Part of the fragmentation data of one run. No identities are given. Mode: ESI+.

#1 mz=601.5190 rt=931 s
245.2641|0.01; 253.0729|0.01; 263.1925|0.04; 265.1957|0.05; 283.2072|0.01
311.2640|0.02; 319.2729|0.06; 321.2379|0.03; 325.1696|0.01; 355.2754|0.01
369.1884|0.01; 397.3241|0.01; 411.3676|0.01; 413.1681|0.01; 415.1435|0.01
469.3246|0.01; 470.4450|0.01; 471.2741|0.02; 513.2631|0.02; 527.4446|0.03
541.2196|0.02; 543.3366|0.03; 545.6681|0.01; 557.3416|0.01; 583.3350|0.07
584.3976|0.10; 592.6987|0.02; 601.5264|1.00

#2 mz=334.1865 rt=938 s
99.0855|0.20; 109.1505|0.08; 111.0998|0.17; 113.1452|0.19; 115.0219|0.18
123.0518|0.08; 127.0560|0.06; 131.1129|0.10; 141.0814|0.09; 149.0738|0.15
157.0331|0.20; 167.0361|0.08; 169.1911|0.28; 171.1308|0.23; 202.2189|0.07
206.1347|0.06; 215.1398|0.30; 246.3124|0.06; 257.1406|0.10; 271.1723|0.09
274.1613|0.13; 276.0007|0.06; 292.0093|0.07; 298.2713|0.10; 299.1779|0.16
306.2816|0.07; 316.2755|0.81; 317.1688|1.00

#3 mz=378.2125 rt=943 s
95.0794|0.09; 97.0473|0.38; 99.0484|0.55; 101.1211|0.16; 111.1467|0.29
113.0979|0.29; 123.1022|0.28; 127.1213|0.08; 137.1689|0.11; 139.1736|0.09
141.0942|0.35; 155.0907|0.13; 157.1372|0.48; 248.2234|0.27; 251.1496|0.11
262.1796|0.09; 315.3270|0.09; 316.2959|0.10; 318.1389|0.32; 320.6830|0.08
324.6960|0.08; 325.3188|0.09; 332.4125|0.08; 342.1321|0.11; 343.1461|0.27
359.3832|0.22; 360.3054|0.97; 361.2483|1.00

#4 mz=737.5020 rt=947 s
99.0799|0.04; 137.0567|0.05; 181.0828|0.06; 184.0735|1.00; 185.0258|0.04
193.0823|0.05; 227.2019|0.07; 231.1864|0.03; 255.2311|0.07; 321.1691|0.05
335.1879|0.03; 342.0771|0.04; 347.1833|0.03; 377.1907|0.04; 387.4359|0.03
390.3836|0.04; 411.8603|0.04; 415.1886|0.04; 419.0268|0.03; 516.8331|0.03
516.9950|0.04; 556.0605|0.04; 609.2789|0.04; 623.7106|0.04; 717.0228|0.04
737.5106|0.33

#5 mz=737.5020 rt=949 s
184.0939|0.33; 433.3187|0.13; 461.1603|0.13; 463.3199|0.14; 465.3062|0.16
479.2903|0.12; 493.2188|0.16; 507.3578|0.23; 523.3763|0.13; 537.3419|0.13
549.3193|0.21; 563.4162|0.16; 565.4264|0.13; 605.4725|0.18; 607.3176|0.76
623.4002|0.16; 639.5162|0.14; 649.4812|0.21; 661.3813|0.14; 663.4388|0.27
677.5132|0.68; 679.5094|0.34; 691.5472|0.12; 693.4335|0.19; 702.6280|0.15
707.5770|0.13; 719.4333|1.00; 720.6252|0.24

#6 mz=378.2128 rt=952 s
97.1022|0.30; 98.9981|0.50; 101.1015|0.24; 111.1488|0.19; 113.0962|0.29
115.0376|0.35; 123.1525|0.19; 139.1429|0.09; 141.1550|0.18; 142.0738|0.14
155.0130|0.10; 157.1206|0.45; 171.0868|0.10; 191.2051|0.08; 195.2096|0.10
231.1490|0.17; 248.1553|0.38; 266.1762|0.08; 290.2704|0.08; 317.2980|0.12
318.1972|0.26; 319.2758|0.10; 336.2747|0.11; 342.4156|0.15; 343.3092|0.24
359.3731|0.15; 360.2695|1.00; 361.1894|0.69

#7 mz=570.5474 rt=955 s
123.1518|0.04; 135.1340|0.09; 137.1312|0.05; 149.1216|0.05; 225.1872|0.45
254.3141|0.18; 272.3062|1.00; 328.3342|0.18; 496.5124|0.13; 514.4382|0.13
553.4235|0.17

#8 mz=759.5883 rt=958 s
111.0426|0.03; 124.9998|0.04; 149.0450|0.06; 184.0734|1.00; 185.0774|0.13
195.1003|0.05; 221.0846|0.07; 236.7530|0.03; 281.0502|0.10; 282.0556|0.06
299.0623|0.08; 341.0150|0.04; 342.0193|0.05; 355.0728|0.09; 359.0297|0.09
416.0358|0.06; 430.0908|0.05; 488.3260|0.05; 492.4670|0.04; 515.4339|0.04
565.8712|0.03; 591.9173|0.04; 639.4395|0.08; 640.4355|0.08; 649.5551|0.04
699.4655|0.09; 700.4680|0.10; 719.7667|0.04

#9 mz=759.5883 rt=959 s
184.0515|0.29; 221.0985|0.13; 280.9570|0.41; 282.0331|0.21; 355.0961|0.15
429.1911|0.20; 430.1011|0.25; 441.3741|0.13; 469.2661|0.11; 481.3632|0.12
488.9849|0.14; 503.0986|0.25; 504.1774|0.47; 513.5475|0.15; 515.3638|0.15
557.4498|0.11; 571.4949|0.15; 618.9731|0.26; 629.3921|0.36; 643.3812|0.14
671.4424|0.36; 699.5372|0.84; 700.5511|0.80; 701.4912|0.28; 724.4113|0.29
729.5822|0.22; 741.5659|1.00; 742.5724|0.51

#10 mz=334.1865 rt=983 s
97.0979|0.32; 99.1309|0.14; 101.0547|0.23; 111.1428|0.09; 113.1148|0.23
115.0668|0.20; 131.0481|0.10; 141.1560|0.09; 149.0325|0.07; 153.1565|0.09
155.1503|0.12; 157.0740|0.09; 167.1026|0.07; 169.0964|0.20; 171.1871|0.17
203.1941|0.12; 204.2065|0.10; 215.1427|0.50; 257.1894|0.08; 267.2606|0.07
271.2423|0.09; 274.3391|0.14; 288.2389|0.09; 292.3575|0.07; 298.2107|0.09
299.1786|0.13; 316.1801|0.73; 317.1486|1.00

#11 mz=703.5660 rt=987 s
184.0771|1.00; 185.0682|0.26; 186.0558|0.08; 684.6445|0.06; 685.6351|0.12

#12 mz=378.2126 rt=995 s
85.0432|0.07; 95.0162|0.08; 97.0654|0.23; 99.1129|0.43; 101.0737|0.16
113.0725|0.23; 115.1389|0.29; 123.1076|0.16; 125.1524|0.06; 137.1571|0.08
139.1283|0.09; 141.1566|0.19; 155.1974|0.10; 157.1572|0.36; 159.1582|0.08
231.0931|0.10; 248.2795|0.12; 289.2216|0.07; 290.2703|0.09; 318.1764|0.23
319.2563|0.09; 333.2407|0.08; 334.3478|0.08; 342.2932|0.14; 343.2519|0.25
359.6596|0.16; 360.3427|1.00; 361.3271|0.65

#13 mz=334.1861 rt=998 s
99.0948|0.15; 101.0733|0.23; 109.1472|0.08; 113.1110|0.16; 115.1573|0.12
121.1432|0.04; 123.0899|0.09; 137.1556|0.06; 139.1497|0.05; 149.1455|0.10
155.1543|0.04; 157.1416|0.17; 167.1863|0.13; 169.0357|0.19; 171.1951|0.22
185.1620|0.04; 203.2217|0.08; 215.0982|0.36; 257.1291|0.06; 272.2393|0.06
274.2630|0.09; 275.2518|0.04; 288.2977|0.09; 298.2408|0.13; 299.1992|0.20
306.1502|0.05; 316.2811|0.61; 317.2211|1.00

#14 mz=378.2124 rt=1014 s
95.1065|0.12; 99.0245|0.44; 101.0573|0.12; 109.1232|0.09; 111.0903|0.23
113.1142|0.26; 115.0627|0.38; 122.9893|0.22; 131.0505|0.08; 137.0884|0.12
139.1583|0.09; 141.1092|0.22; 142.0667|0.13; 157.0239|0.40; 158.8480|0.07
171.1359|0.10; 195.0916|0.09; 231.0880|0.08; 248.2196|0.19; 318.2450|0.30
320.2620|0.07; 332.2178|0.08; 334.3346|0.07; 342.2227|0.10; 343.2502|0.27
359.2536|0.17; 360.3482|1.00; 361.1815|0.60

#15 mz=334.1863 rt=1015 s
99.1192|0.20; 109.0710|0.16; 111.0340|0.12; 113.1242|0.20; 115.1153|0.25
121.1634|0.08; 125.1479|0.20; 131.0156|0.11; 141.0872|0.08; 151.1503|0.07
157.1796|0.18; 167.1174|0.11; 169.1193|0.17; 171.1870|0.28; 185.0895|0.06
204.1288|0.07; 215.0856|0.51; 218.1875|0.07; 243.2594|0.09; 257.1371|0.08
274.1364|0.10; 288.1293|0.07; 298.2300|0.11; 299.1853|0.21; 306.2643|0.09
316.3022|0.73; 317.1469|1.00; 318.2983|0.08

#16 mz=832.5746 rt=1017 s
184.0679|1.00; 185.0588|0.23; 186.0624|0.07; 355.1187|0.04; 814.5103|0.02
815.6867|0.06

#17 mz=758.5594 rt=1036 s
184.0714|1.00; 185.0579|0.19; 186.0632|0.05

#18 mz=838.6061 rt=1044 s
502.5334|0.05; 524.4499|0.02; 653.6503|1.00; 778.6394|0.12; 779.7329|0.03
780.6574|0.18; 802.7052|0.03; 820.7099|0.03

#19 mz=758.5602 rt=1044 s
184.0604|1.00; 185.0342|0.21; 186.0768|0.06

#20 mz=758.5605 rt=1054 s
184.0926|1.00; 185.0424|0.20; 186.0604|0.04

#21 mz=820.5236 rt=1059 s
162.9558|1.00; 184.0735|0.09; 319.1951|0.04; 542.2917|0.03; 599.5036|0.19
637.4600|0.04; 761.4513|0.48; 820.5202|0.18

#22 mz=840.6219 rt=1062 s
361.2054|0.03; 502.4971|0.10; 503.3992|0.02; 582.4647|0.03; 653.5007|0.03
655.7082|0.04; 657.5899|0.06; 710.4269|0.02; 755.5966|0.15; 779.4963|0.02
781.5960|0.28; 782.6805|1.00; 805.0494|0.08; 821.7159|0.03; 822.8231|0.06
823.5638|0.07

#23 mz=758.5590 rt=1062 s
184.0533|1.00; 185.0505|0.22; 186.0574|0.07

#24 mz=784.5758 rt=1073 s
184.0517|1.00; 185.0592|0.17; 186.0413|0.02; 724.5046|0.13; 725.5435|0.09

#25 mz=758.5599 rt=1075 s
184.0492|1.00; 185.0308|0.20; 186.0278|0.05

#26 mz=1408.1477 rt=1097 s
685.6747|0.02; 686.6946|0.03; 703.7300|0.89; 704.6310|1.00; 705.5643|0.20
717.7124|0.04; 718.7019|0.05; 886.7965|0.60; 887.7334|0.81; 888.6741|0.20

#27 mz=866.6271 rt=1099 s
702.8858|0.05; 807.5845|0.16; 808.6850|1.00; 810.4385|0.03; 828.6697|0.30
829.7143|0.06; 831.6243|0.04; 835.8799|0.03; 848.7710|0.18; 849.6491|0.06

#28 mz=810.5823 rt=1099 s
125.0000|0.04; 184.0736|1.00; 185.0771|0.27; 186.0778|0.18; 187.0814|0.02

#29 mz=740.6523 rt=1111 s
184.0806|1.00; 185.0520|0.24; 186.0605|0.07; 599.5595|0.05; 681.5584|0.02
710.8493|0.14; 721.7535|0.03; 722.7386|0.14; 723.5804|0.03

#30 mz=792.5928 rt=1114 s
184.0460|0.84; 609.5552|0.14; 733.5424|1.00; 734.5547|0.03

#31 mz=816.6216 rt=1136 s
184.1266|0.05; 631.7952|0.10; 675.5045|0.19; 688.4409|0.03; 757.8877|0.10
758.6216|1.00

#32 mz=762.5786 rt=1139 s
124.9998|0.03; 184.0735|1.00; 185.0772|0.43; 186.0779|0.43; 187.0815|0.10

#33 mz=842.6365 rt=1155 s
126.0207|0.03; 146.9818|0.42; 184.0734|0.52; 223.2355|0.03; 346.0263|0.03
368.0370|0.02; 391.3292|0.04; 501.4159|0.03; 513.2343|0.05; 585.7162|0.03
637.5169|0.19; 659.5012|1.00; 692.3582|0.03; 783.4956|0.13

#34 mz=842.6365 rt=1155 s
659.6072|0.11; 783.6295|1.00; 784.7355|0.33

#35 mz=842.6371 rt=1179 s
99.9011|0.02; 103.8726|0.02; 105.9165|0.02; 120.9604|0.02; 124.9997|0.05
146.9816|0.07; 153.0319|0.02; 184.0735|1.00; 226.1743|0.03; 238.9021|0.03
272.8417|0.03; 273.2147|0.03; 283.9290|0.02; 302.1715|0.02; 401.8786|0.02
437.2244|0.03; 523.8253|0.03; 543.0749|0.02; 623.4895|0.03; 658.5214|0.03
659.5273|0.10; 783.5182|0.14; 795.3425|0.03

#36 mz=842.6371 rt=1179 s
184.1558|0.10; 550.3443|0.04; 657.6309|0.04; 659.6351|0.02; 701.5601|0.03
782.7840|0.12; 783.6119|0.83; 784.6584|1.00

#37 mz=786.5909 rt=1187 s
184.0590|1.00; 185.0279|0.17; 186.0583|0.02; 743.4962|0.08

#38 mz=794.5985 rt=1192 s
184.0808|1.00; 185.0383|0.17; 526.3978|0.04; 527.3661|0.06; 611.5491|0.09
735.5656|0.57

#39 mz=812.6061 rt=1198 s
184.0919|1.00; 185.0499|0.17; 752.6080|0.13; 753.5989|0.06

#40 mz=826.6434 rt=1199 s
184.0146|0.11; 462.4679|0.15; 464.3922|0.18; 488.3198|0.04; 502.3239|0.07
559.4564|0.06; 585.6564|0.05; 643.5674|0.06; 656.0228|0.06; 684.9254|0.08
687.2745|0.05; 701.6122|0.05; 740.4943|0.05; 751.2430|0.05; 764.6840|0.07
765.7819|0.09; 766.8413|0.22; 767.6946|1.00; 768.7892|0.60; 773.4813|0.06
783.7363|0.05; 790.6396|0.04; 791.5820|0.10; 794.7111|0.07; 796.8811|0.07
806.6556|0.05; 808.7553|0.40; 809.6490|0.14

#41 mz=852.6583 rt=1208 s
184.1055|0.03; 283.2858|0.06; 464.2161|0.07; 478.4127|0.14; 479.4670|0.03
480.4793|0.03; 490.4107|0.08; 536.3135|0.03; 629.6593|0.03; 695.1569|0.04
711.7096|0.05; 734.6428|0.12; 735.6467|1.00; 748.9620|0.03; 767.5579|0.06
776.1425|0.03; 779.6682|0.03; 792.7762|0.26; 793.6003|0.59; 794.6703|0.30
799.6932|0.04; 807.8917|0.05; 809.9094|0.03; 816.5724|0.03; 817.7738|0.03
818.9480|0.03; 834.5615|0.08; 835.6762|0.05

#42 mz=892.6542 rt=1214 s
760.6479|0.04; 761.6672|0.17; 833.8088|0.08; 834.7206|1.00; 874.8713|0.04

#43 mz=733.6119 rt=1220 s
124.9996|0.03; 184.0734|1.00; 185.0770|0.25; 186.0776|0.11

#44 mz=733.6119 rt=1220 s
184.0664|1.00; 185.0797|0.30; 186.1228|0.09; 715.6422|0.20

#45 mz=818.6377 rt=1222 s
184.0890|0.19; 504.3353|0.03; 676.2495|0.03; 677.4522|0.04; 690.2485|0.06
759.6544|0.22; 760.7063|1.00; 801.7382|0.03

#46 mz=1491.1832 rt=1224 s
731.1449|0.04; 731.7643|0.53; 745.7753|0.04; 760.7224|0.77; 774.7443|0.09
943.2085|0.09; 943.8500|1.00

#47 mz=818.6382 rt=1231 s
184.0956|0.12; 633.7872|0.02; 677.5461|0.04; 759.8151|0.11; 760.7483|1.00
801.7259|0.03

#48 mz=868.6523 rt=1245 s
464.4788|0.03; 808.9451|0.02; 809.7853|0.17; 810.7261|1.00

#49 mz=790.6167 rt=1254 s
124.9999|0.04; 184.0737|1.00; 185.0772|0.39; 186.0779|0.40; 187.0814|0.08

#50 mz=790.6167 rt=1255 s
184.0936|1.00; 185.0924|0.47; 186.0612|0.40; 187.1706|0.09

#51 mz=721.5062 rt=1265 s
109.0276|0.03; 139.9558|0.03; 168.9558|0.04; 184.0736|1.00; 185.0780|0.11
197.1723|0.05; 280.3008|0.11; 360.0418|0.04; 365.2854|0.04; 386.6944|0.05
611.4940|0.04; 640.7011|0.04; 677.5063|0.04

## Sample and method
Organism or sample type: Homo sapiens
MS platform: LTQ Velos ETD
Run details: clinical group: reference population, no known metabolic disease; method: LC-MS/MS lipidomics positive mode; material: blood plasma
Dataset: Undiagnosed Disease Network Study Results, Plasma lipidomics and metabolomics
